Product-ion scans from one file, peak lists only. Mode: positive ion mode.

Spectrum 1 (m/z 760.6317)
549.489=49 571.471=100 577.563=47 695.464=26 701.555=24
755.538=5

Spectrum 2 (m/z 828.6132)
549.496=4 572.469=95 573.468=5 696.464=53 754.530=100

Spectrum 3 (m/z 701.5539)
573.476=4 577.557=100 578.574=6 701.551=9

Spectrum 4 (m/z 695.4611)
549.485=65 571.468=100 572.482=17 695.459=3

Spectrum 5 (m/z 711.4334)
561.486=43 573.478=100

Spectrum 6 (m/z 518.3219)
459.250=100

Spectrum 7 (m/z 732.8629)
184.074=100 184.109=4 185.077=5

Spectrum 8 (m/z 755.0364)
549.489=36 571.471=100 577.514=3 695.463=29

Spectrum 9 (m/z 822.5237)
549.487=9 550.492=8 571.468=100 572.476=5 695.459=53
754.534=21

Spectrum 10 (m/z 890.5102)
550.492=100 577.565=22 754.551=39 755.543=82

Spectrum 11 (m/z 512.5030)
512.500=100 512.510=73

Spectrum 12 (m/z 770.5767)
441.236=3 577.521=100
